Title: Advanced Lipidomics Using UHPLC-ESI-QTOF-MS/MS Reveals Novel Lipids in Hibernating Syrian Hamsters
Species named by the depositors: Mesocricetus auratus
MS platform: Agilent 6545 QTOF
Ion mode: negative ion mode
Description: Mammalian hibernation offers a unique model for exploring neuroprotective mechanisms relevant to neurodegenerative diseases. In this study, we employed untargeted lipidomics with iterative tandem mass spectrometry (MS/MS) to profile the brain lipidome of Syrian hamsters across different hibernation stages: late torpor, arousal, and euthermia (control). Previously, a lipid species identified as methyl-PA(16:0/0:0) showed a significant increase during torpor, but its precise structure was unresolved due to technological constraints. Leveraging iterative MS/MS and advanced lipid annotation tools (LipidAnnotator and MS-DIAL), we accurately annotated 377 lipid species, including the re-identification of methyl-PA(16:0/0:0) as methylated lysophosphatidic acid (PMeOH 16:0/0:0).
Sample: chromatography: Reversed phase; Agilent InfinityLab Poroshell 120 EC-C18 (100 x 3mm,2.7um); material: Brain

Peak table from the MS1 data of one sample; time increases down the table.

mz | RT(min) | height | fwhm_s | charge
425.217 | 0.88 | 1.0e3 | 12 | -
165.040 | 0.88 | 8.9e2 | 11 | -
395.206 | 0.88 | 8.8e2 | 13 | -
385.176 | 0.88 | 8.6e2 | 11 | -
168.042 | 0.88 | 8.5e2 | 6 | -
255.159 | 0.88 | 8.1e2 | 8 | -
301.166 | 0.88 | 7.4e2 | 7 | -
243.123 | 0.90 | 3.8e3 | 5 | 1
231.160 | 0.90 | 3.3e3 | 4 | -
155.107 | 0.90 | 2.7e3 | 8 | -
199.133 | 0.90 | 2.7e3 | 9 | -
209.118 | 0.90 | 2.6e3 | 9 | -
283.191 | 0.90 | 2.6e3 | 11 | -
285.134 | 0.90 | 2.3e3 | 8 | -
526.278 | 0.90 | 1.6e3 | 8 | 1
163.112 | 0.90 | 1.4e3 | 5 | -
237.112 | 0.90 | 1.4e3 | 9 | -
542.272 | 0.90 | 1.3e3 | 6 | -
158.975 | 0.90 | 9.8e2 | 13 | -
437.253 | 0.90 | 8.1e2 | 8 | -
183.138 | 0.90 | 7.9e2 | 6 | -
455.265 | 0.90 | 7.4e2 | 8 | -
101.934 | 0.90 | 7.1e2 | 13 | -
396.246 | 0.90 | 6.9e2 | 16 | -
153.092 | 0.91 | 3.9e3 | 5 | -
219.138 | 0.91 | 2.8e3 | 7 | 1
213.055 | 0.91 | 2.1e3 | 10 | -
213.149 | 0.91 | 2.0e3 | 7 | -
315.195 | 0.91 | 1.0e3 | 9 | -
299.186 | 0.91 | 8.4e2 | 9 | -
195.138 | 0.91 | 8.2e2 | 10 | -
508.268 | 0.91 | 8.1e2 | 8 | -
413.217 | 0.91 | 7.1e2 | 8 | -
347.239 | 0.91 | 7.0e2 | 8 | -
279.160 | 0.91 | 6.8e2 | 9 | -
371.203 | 0.91 | 6.2e2 | 8 | -
271.191 | 0.91 | 5.9e2 | 15 | -
331.247 | 0.93 | 2.3e3 | 9 | -
381.227 | 0.93 | 1.8e3 | 9 | 1
167.107 | 0.93 | 1.8e3 | 10 | -
201.149 | 0.93 | 1.3e3 | 4 | -
377.232 | 0.93 | 1.2e3 | 12 | -
289.180 | 0.93 | 1.2e3 | 5 | -
439.234 | 0.93 | 1.0e3 | 11 | -
441.248 | 0.93 | 9.6e2 | 13 | -
315.245 | 0.93 | 9.1e2 | 4 | -
297.169 | 0.93 | 8.1e2 | 13 | -
377.196 | 0.93 | 8.0e2 | 11 | -
300.226 | 0.93 | 7.9e2 | 8 | -
983.019 | 0.93 | 6.2e2 | 10 | -
331.191 | 0.94 | 3.1e3 | 9 | 1
395.243 | 0.94 | 1.9e3 | 14 | -
293.211 | 0.94 | 1.7e3 | 8 | -
270.171 | 0.94 | 1.4e3 | 6 | -
239.165 | 0.94 | 1.3e3 | 9 | -
249.149 | 0.94 | 1.1e3 | 11 | -
372.245 | 0.94 | 6.0e2 | 9 | -
145.097 | 0.96 | 8.0e2 | 19 | -
243.160 | 0.96 | 6.7e2 | 5 | -
413.256 | 0.96 | 6.6e2 | 8 | -
115.004 | 0.98 | 3.6e3 | 24 | -
61.989 | 0.98 | 3.2e3 | 8 | -
297.206 | 0.98 | 3.1e3 | 10 | 1
341.232 | 0.98 | 2.0e3 | 5 | -
375.217 | 0.98 | 1.6e3 | 13 | -
315.217 | 0.98 | 1.6e3 | 12 | -
506.253 | 0.98 | 1.4e3 | 9 | -
339.199 | 0.98 | 1.2e3 | 13 | -
305.214 | 0.98 | 1.1e3 | 9 | -
381.264 | 0.98 | 1.0e3 | 13 | -
363.253 | 0.98 | 9.7e2 | 4 | -
439.269 | 0.98 | 9.6e2 | 10 | -
425.255 | 0.98 | 8.6e2 | 11 | -
524.263 | 0.98 | 8.2e2 | 9 | -
608.323 | 0.98 | 6.6e2 | 9 | -
594.303 | 0.98 | 6.0e2 | 5 | -
315.253 | 0.99 | 3.6e3 | 10 | -
339.253 | 0.99 | 3.4e3 | 6 | 1
341.269 | 0.99 | 3.2e3 | 4 | -
536.299 | 0.99 | 3.0e3 | 4 | 1
277.182 | 0.99 | 2.9e3 | 5 | 1
465.262 | 0.99 | 2.6e3 | 3 | -
357.264 | 0.99 | 2.5e3 | 6 | -
355.248 | 0.99 | 2.5e3 | 11 | 1
357.227 | 0.99 | 2.5e3 | 5 | -
371.243 | 0.99 | 2.2e3 | 11 | -
522.283 | 0.99 | 2.0e3 | 4 | -
379.248 | 0.99 | 1.9e3 | 10 | 1
255.196 | 0.99 | 1.8e3 | 5 | -
373.259 | 0.99 | 1.8e3 | 5 | -
383.242 | 0.99 | 1.7e3 | 6 | -
552.295 | 0.99 | 1.7e3 | 5 | -
385.259 | 0.99 | 1.6e3 | 5 | 1
397.259 | 0.99 | 1.6e3 | 5 | -
253.181 | 0.99 | 1.6e3 | 5 | -
538.278 | 0.99 | 1.6e3 | 4 | -
399.270 | 0.99 | 1.4e3 | 41 | 1
241.180 | 0.99 | 1.3e3 | 9 | -
481.258 | 0.99 | 1.2e3 | 3 | -
387.238 | 0.99 | 1.1e3 | 15 | -
